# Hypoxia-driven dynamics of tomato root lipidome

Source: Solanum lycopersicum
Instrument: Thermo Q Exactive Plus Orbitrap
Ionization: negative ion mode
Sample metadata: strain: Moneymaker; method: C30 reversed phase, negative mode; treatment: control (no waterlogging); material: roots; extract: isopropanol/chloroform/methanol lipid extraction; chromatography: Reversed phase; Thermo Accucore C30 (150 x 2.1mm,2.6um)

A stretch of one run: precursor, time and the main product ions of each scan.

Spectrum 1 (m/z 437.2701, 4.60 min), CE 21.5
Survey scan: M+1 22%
mz,intensity
53.039,1
91.998,1
106.963,1
112.984,2
152.985,2
163.033,2
170.007,1
203.954,1
253.843,2
283.265,4
310.074,2
353.211,2
437.269,100

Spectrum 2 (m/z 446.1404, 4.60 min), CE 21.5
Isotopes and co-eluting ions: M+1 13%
mz,intensity
99.924,44
100.932,18
115.919,24
133.031,5
144.922,45
248.864,5
386.155,5
401.143,100
402.152,6

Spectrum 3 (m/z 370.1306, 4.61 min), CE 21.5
mz,intensity
67.959,2
97.930,8
113.925,4
120.064,2
142.928,4
325.133,11
370.131,100

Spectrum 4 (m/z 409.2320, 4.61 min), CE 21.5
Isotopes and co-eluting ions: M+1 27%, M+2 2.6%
mz,intensity
163.032,100

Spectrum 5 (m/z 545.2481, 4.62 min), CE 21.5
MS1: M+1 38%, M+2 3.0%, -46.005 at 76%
mz,intensity
163.032,13
499.243,100

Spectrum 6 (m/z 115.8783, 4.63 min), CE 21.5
mz,intensity
99.924,100

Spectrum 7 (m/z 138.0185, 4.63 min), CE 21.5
mz,intensity
69.025,3
108.020,8
138.018,100

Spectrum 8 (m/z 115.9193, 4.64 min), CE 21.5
mz,intensity
71.012,1
71.016,1
99.924,11
115.919,100

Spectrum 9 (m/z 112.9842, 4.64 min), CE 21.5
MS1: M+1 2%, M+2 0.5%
mz,intensity
68.994,100
112.984,10

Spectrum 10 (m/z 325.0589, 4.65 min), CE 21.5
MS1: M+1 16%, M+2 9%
mz,intensity
162.025,30
163.032,16
325.059,100

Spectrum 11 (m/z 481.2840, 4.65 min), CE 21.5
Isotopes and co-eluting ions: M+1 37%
mz,intensity
95.061,1
163.033,2
169.832,1
185.988,1
215.975,1
283.264,3
481.283,100

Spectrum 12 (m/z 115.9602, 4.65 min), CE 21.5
mz,intensity
99.924,100
115.962,5

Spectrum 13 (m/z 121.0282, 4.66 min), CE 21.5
mz,intensity
66.010,3
72.914,2
121.028,100

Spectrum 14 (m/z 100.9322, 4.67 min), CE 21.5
mz,intensity
69.045,7
83.929,1
100.932,100

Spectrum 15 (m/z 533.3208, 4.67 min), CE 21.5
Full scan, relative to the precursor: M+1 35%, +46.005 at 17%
mz,intensity
163.033,100

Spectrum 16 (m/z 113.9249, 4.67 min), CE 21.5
mz,intensity
68.994,16
69.998,15
97.930,11
113.925,100

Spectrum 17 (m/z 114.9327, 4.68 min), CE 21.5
mz,intensity
68.994,9
97.930,12
99.924,98
114.933,100

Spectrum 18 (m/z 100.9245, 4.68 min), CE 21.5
mz,intensity
99.924,28
100.898,1
100.925,26
100.932,100
100.963,1

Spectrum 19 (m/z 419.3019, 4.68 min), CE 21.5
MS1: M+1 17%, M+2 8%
mz,intensity
163.032,40
199.850,81
200.852,100
201.858,46
219.268,44
387.335,31

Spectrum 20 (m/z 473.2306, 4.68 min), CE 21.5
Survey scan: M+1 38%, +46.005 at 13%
mz,intensity
68.994,4
71.014,7
112.984,38
163.033,100
165.978,36
166.981,12

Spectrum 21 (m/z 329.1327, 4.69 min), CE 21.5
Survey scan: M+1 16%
mz,intensity
99.924,35
100.924,25
118.925,4
163.032,100
165.978,11
166.981,7
329.130,81

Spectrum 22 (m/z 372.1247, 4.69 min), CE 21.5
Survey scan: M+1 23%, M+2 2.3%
mz,intensity
99.924,63
100.932,17
115.919,40
116.927,6
144.922,44
327.127,100
372.129,5

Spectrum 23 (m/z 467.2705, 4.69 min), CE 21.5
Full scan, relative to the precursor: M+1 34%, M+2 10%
mz,intensity
51.917,1
51.920,6
146.047,12
163.032,1
467.270,100

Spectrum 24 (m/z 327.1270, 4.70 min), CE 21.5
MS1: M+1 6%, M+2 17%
mz,intensity
70.945,1
70.949,1
99.925,1
100.933,1
115.919,1
116.927,12
162.025,5
163.033,2
164.020,4
165.028,2
165.978,1
283.138,3
315.128,1
327.127,100

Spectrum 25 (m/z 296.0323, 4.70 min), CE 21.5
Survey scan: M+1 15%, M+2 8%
mz,intensity
60.996,1
94.940,1
149.135,1
171.101,1
277.217,1
296.032,100

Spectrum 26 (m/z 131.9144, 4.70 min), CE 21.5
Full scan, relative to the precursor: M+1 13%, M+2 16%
mz,intensity
99.924,7
100.932,6
115.919,100

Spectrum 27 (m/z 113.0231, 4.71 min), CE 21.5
mz,intensity
68.994,100

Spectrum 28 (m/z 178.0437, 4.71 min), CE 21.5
mz,intensity
115.003,4
134.874,13
134.986,13
146.048,11
161.889,5
162.025,70
178.043,100

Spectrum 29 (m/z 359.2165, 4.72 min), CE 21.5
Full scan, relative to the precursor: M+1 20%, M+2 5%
mz,intensity
147.055,5
162.024,5
163.033,42
297.233,2
331.221,26
359.216,100

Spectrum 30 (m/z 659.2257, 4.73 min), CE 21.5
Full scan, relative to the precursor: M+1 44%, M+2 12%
mz,intensity
68.980,5
68.984,35
100.932,20
115.919,46
158.975,100
163.032,9

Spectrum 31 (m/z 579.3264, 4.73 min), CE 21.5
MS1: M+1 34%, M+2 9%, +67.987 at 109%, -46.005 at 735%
mz,intensity
134.989,4
163.032,100
165.028,11
471.736,5
533.320,10

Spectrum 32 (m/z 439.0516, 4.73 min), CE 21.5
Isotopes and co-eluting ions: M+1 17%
mz,intensity
68.994,8
112.984,89
162.026,6
325.059,100

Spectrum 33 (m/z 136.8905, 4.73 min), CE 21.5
mz,intensity
69.349,34
93.033,31
125.367,2
136.890,100

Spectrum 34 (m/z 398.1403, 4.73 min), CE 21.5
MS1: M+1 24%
mz,intensity
99.924,50
100.932,14
115.919,33
144.922,31
163.032,14
164.036,7
353.143,100

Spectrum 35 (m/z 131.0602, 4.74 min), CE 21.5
mz,intensity
85.065,2
87.044,8
99.924,17
113.925,53
131.060,100

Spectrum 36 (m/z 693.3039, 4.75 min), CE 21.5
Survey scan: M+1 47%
mz,intensity
100.932,18
115.919,48
158.975,100
163.033,4

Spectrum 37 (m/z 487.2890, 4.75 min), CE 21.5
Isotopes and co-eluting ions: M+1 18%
mz,intensity
68.994,7
112.984,100
158.975,4

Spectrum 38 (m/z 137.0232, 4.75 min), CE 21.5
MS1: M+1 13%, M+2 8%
mz,intensity
93.033,100
108.021,6
137.023,73

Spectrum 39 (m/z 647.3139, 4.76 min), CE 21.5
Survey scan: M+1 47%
mz,intensity
68.994,14
112.984,100
163.033,4

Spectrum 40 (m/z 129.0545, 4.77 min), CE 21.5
mz,intensity
84.937,20
84.984,71
85.028,38
99.924,100
101.023,31
129.055,26

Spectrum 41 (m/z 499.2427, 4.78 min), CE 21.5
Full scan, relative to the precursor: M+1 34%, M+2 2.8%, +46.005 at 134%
mz,intensity
163.033,13
163.111,1
323.122,3
499.243,100

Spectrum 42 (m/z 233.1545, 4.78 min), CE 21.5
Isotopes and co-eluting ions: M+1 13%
mz,intensity
53.018,1
70.877,3
83.049,1
156.046,1
188.941,1
233.154,100

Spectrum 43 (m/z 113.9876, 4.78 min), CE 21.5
mz,intensity
68.994,100
69.998,92
97.930,64
113.988,18

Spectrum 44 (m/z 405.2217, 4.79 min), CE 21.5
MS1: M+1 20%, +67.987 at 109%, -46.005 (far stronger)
mz,intensity
52.213,8
60.424,7
66.503,6
69.441,100
69.445,16
74.226,6
88.636,6
95.453,6
97.265,7
359.216,41

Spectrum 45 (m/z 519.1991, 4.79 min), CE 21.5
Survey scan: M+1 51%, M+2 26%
mz,intensity
100.932,15
112.984,7
115.919,40
158.975,100
163.033,31
165.978,17
293.696,6
406.302,6

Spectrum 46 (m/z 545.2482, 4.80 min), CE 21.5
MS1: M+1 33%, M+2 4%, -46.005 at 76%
mz,intensity
163.032,14
499.243,100

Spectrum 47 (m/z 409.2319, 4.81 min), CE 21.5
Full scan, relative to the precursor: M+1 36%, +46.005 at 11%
mz,intensity
69.988,6
163.033,100

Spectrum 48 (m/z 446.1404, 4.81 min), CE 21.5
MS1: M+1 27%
mz,intensity
57.056,5
99.924,61
100.932,17
115.919,28
129.946,5
144.922,50
165.979,7
179.917,6
336.743,8
401.143,100
402.154,11

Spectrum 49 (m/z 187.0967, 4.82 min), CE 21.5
mz,intensity
98.937,4
99.924,4
113.925,9
115.919,6
122.136,3
125.096,49
126.099,3
142.897,9
143.898,8
158.892,7
159.893,11
187.097,100

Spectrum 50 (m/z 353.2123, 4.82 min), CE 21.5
mz,intensity
70.913,2
70.964,12
99.924,8
100.932,2
103.896,2
115.920,2
116.927,20
309.153,5
311.821,2
336.994,2
338.788,2
341.138,2
349.434,2
353.211,100

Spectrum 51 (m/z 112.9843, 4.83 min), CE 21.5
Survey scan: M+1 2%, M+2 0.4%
mz,intensity
68.994,100
112.984,10

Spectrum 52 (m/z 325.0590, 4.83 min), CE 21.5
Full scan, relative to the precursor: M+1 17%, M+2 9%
mz,intensity
162.025,30
163.032,16
325.059,100

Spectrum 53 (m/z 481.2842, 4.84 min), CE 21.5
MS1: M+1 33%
mz,intensity
163.032,1
197.012,1
283.265,6
284.266,2
481.284,100

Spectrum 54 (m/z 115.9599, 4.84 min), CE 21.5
mz,intensity
99.924,100
115.958,5

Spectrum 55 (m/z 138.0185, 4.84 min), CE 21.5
mz,intensity
94.036,4
108.020,9
138.018,100

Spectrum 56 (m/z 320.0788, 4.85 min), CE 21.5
mz,intensity
95.106,8
134.006,11
179.993,47
186.174,9
222.005,100
275.787,19
278.068,65
320.079,80

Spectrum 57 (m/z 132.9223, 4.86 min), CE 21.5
mz,intensity
100.932,8
115.919,100
116.920,4
132.922,18

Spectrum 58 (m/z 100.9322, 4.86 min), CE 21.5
mz,intensity
99.924,24
100.903,1
100.925,21
100.932,100
100.965,1

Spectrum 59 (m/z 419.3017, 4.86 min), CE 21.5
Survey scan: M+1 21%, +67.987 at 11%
mz,intensity
58.910,17
70.007,17
70.877,100
199.850,58
200.853,63
201.857,49

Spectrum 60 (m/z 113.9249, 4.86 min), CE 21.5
mz,intensity
68.994,17
69.998,14
97.930,11
113.925,100

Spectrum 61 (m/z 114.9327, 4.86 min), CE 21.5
mz,intensity
68.994,7
97.930,10
99.924,84
114.933,100

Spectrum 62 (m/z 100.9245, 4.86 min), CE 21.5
mz,intensity
69.043,8
69.047,14
100.925,100

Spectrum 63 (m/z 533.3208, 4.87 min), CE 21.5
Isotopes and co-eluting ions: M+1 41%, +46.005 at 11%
mz,intensity
163.033,100

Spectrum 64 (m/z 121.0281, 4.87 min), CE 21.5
mz,intensity
51.088,2
69.239,47
69.243,6
80.265,3
94.028,3
97.266,4
105.817,3
121.028,100

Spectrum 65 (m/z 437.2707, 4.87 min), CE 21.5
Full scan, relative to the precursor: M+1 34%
mz,intensity
57.010,1
70.980,2
70.984,3
112.984,2
152.985,4
163.033,1
193.223,1
283.264,6
353.213,1
398.980,1
423.877,1
435.188,1
437.267,100

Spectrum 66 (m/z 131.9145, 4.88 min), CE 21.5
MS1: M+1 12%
mz,intensity
99.924,7
100.932,6
115.919,100

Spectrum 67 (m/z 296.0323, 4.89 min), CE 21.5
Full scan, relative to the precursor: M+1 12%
mz,intensity
59.040,1
81.009,1
138.037,1
200.859,1
277.215,1
296.032,100

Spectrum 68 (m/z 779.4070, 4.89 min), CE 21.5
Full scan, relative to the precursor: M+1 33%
mz,intensity
101.059,58
115.919,58
158.975,100
163.033,88
199.170,54
230.999,36
403.180,43
425.164,95
601.057,43
607.335,94
684.468,57

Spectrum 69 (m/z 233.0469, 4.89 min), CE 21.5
mz,intensity
68.996,72
83.049,5
233.047,100

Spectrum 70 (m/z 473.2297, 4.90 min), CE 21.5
mz,intensity
112.984,25
163.033,100
165.978,66
166.982,25

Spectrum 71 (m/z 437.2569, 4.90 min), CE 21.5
mz,intensity
112.985,26
152.985,59
163.032,14
179.896,15
222.255,12
256.276,13
283.264,100
329.878,14

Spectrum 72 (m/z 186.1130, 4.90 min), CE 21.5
mz,intensity
52.906,4
99.924,14
112.013,6
115.919,5
125.096,61
142.897,5
158.892,10
186.113,100

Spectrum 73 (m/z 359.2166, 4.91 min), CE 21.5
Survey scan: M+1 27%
mz,intensity
147.055,7
162.024,5
163.033,43
199.851,2
297.234,2
331.222,25
359.216,100

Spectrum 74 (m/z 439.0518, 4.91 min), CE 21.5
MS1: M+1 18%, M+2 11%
mz,intensity
68.994,9
112.984,81
163.033,5
325.059,100
325.097,5

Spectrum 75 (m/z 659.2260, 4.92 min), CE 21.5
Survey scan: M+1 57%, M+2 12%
mz,intensity
100.932,19
115.919,46
158.974,100
163.033,8
303.198,4

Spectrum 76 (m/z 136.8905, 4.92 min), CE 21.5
mz,intensity
70.892,4
70.896,5
93.033,32
136.891,100

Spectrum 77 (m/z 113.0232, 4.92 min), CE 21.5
mz,intensity
68.994,100

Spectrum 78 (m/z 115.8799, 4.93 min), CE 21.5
mz,intensity
69.003,56
99.924,100
115.881,7

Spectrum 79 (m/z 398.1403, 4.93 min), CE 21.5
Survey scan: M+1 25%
mz,intensity
99.924,61
100.932,18
115.919,36
144.922,43
163.032,7
164.036,6
353.143,100

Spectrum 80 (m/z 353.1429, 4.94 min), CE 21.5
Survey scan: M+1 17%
mz,intensity
62.919,1
65.978,1
99.924,3
100.932,1
115.919,2
116.927,9
185.921,1
309.153,1
322.738,1
335.133,1
341.143,1
353.143,100

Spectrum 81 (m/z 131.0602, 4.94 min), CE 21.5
mz,intensity
85.064,3
87.044,8
98.938,3
99.924,17
113.925,53
131.060,100

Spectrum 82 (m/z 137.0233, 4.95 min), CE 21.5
mz,intensity
52.025,7
93.033,100
137.023,97

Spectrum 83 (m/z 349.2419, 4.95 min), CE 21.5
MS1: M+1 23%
mz,intensity
51.597,1
70.495,5
70.499,2
76.082,1
325.043,1
349.242,100

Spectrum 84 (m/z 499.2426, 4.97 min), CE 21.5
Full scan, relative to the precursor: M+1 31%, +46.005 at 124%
mz,intensity
163.033,13
163.112,1
323.123,3
499.243,100

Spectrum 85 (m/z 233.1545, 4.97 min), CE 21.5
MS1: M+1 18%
mz,intensity
70.876,4
83.049,1
96.092,1
152.053,1
165.848,1
169.082,1
188.943,1
233.154,100

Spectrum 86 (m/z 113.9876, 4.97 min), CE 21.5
mz,intensity
68.994,100
69.998,84
97.930,64
113.987,14

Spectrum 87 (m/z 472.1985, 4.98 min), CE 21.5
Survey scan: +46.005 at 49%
mz,intensity
165.978,100

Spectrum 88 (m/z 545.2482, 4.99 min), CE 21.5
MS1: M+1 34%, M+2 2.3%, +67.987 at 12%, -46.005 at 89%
mz,intensity
163.033,12
499.243,100

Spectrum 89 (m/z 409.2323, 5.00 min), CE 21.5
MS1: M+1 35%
mz,intensity
68.948,31
163.033,100

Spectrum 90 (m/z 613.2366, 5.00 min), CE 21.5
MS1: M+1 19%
mz,intensity
68.994,13
112.984,100
115.920,8
158.974,20
163.033,8
195.096,4
400.142,5

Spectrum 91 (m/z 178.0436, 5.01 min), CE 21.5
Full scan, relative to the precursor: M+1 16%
mz,intensity
51.973,4
134.874,18
134.987,11
145.039,4
146.048,12
161.888,8
162.025,67
174.007,7
178.043,100
